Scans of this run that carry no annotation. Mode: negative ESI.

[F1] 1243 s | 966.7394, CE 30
- large (above 40% of base peak): 184.919 188.190 379.056 437.120

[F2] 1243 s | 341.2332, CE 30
- medium (10-40%): 59.014 61.988 68.996 107.960 239.044 281.088
- large (above 40% of base peak): 112.986

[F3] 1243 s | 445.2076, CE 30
- large (above 40% of base peak): 59.014 87.008 91.899 100.929 110.924 136.148 411.401

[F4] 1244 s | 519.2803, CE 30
- large (above 40% of base peak): 59.014 112.986 305.212 472.911

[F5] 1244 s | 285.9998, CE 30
- small (below 10%): 93.981 97.927 225.980
- large (above 40% of base peak): 59.014

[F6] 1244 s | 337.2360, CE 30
- medium (10-40%): 50.919 59.014 143.153 226.758 238.807 255.203
- large (above 40% of base peak): 255.233

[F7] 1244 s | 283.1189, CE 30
- small (below 10%): 282.254
- large (above 40% of base peak): 283.264

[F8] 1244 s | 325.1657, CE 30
- medium (10-40%): 75.050
- large (above 40% of base peak): 325.170

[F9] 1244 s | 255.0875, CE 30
- large (above 40% of base peak): 173.046

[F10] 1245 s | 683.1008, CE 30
- large (above 40% of base peak): 115.588 143.169 150.290 201.484

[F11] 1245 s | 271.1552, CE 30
- large (above 40% of base peak): 80.107

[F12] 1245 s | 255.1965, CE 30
- large (above 40% of base peak): 173.046

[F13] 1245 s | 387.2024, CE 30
- medium (10-40%): 297.886 330.679
- large (above 40% of base peak): 59.014 141.017

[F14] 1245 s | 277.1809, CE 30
- medium (10-40%): 53.067 56.087 81.066 185.165 206.848 221.074
- large (above 40% of base peak): 59.014 277.183

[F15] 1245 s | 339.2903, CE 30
- medium (10-40%): 51.448 52.621 63.424 72.617 150.001 294.510
- large (above 40% of base peak): 339.287

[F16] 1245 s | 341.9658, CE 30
- medium (10-40%): 61.988 68.996 210.037
- large (above 40% of base peak): 112.986

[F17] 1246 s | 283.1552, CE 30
- small (below 10%): 283.347
- large (above 40% of base peak): 283.264

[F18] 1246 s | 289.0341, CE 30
- small (below 10%): 55.071 67.995 186.964 203.974 204.975 242.021
- medium (10-40%): 60.017 228.975
- large (above 40% of base peak): 59.014

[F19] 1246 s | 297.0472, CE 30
- large (above 40% of base peak): 113.885 121.029 297.050

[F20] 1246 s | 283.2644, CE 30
- small (below 10%): 283.199 283.347
- large (above 40% of base peak): 283.264

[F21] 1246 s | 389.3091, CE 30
- large (above 40% of base peak): 59.014

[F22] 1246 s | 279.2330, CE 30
- small (below 10%): 54.793
- large (above 40% of base peak): 279.232

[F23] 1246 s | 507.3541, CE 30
- medium (10-40%): 67.918 95.784 104.970 215.423 239.445
- large (above 40% of base peak): 59.014

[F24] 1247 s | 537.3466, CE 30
- medium (10-40%): 119.125 324.234
- large (above 40% of base peak): 59.014 477.324

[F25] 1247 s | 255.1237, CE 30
- large (above 40% of base peak): 173.045

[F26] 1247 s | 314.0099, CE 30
- medium (10-40%): 64.966 112.023 122.049 158.841
- large (above 40% of base peak): 59.014 91.022

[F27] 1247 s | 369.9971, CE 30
- medium (10-40%): 72.075
- large (above 40% of base peak): 59.014 99.009

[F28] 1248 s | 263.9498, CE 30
- large (above 40% of base peak): 51.301 56.949 111.697

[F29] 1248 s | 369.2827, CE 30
- medium (10-40%): 50.930 59.014 305.905
- large (above 40% of base peak): 369.283

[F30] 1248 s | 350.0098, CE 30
- medium (10-40%): 59.014 74.711 160.554
- large (above 40% of base peak): 121.029

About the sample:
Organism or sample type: Caenorhabditis elegans
MS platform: Thermo Orbitrap ID-X Tribrid
Preparation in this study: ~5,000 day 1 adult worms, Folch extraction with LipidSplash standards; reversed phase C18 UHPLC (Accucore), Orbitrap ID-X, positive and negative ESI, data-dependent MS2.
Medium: NGM plates with OP50, 51 mM NaCl
Method: negative mode lipidomics, C18
Genotype: osm-8(dr170) mutant
Material: whole worms (day 1 adults)
Time: day 1 adult
Project: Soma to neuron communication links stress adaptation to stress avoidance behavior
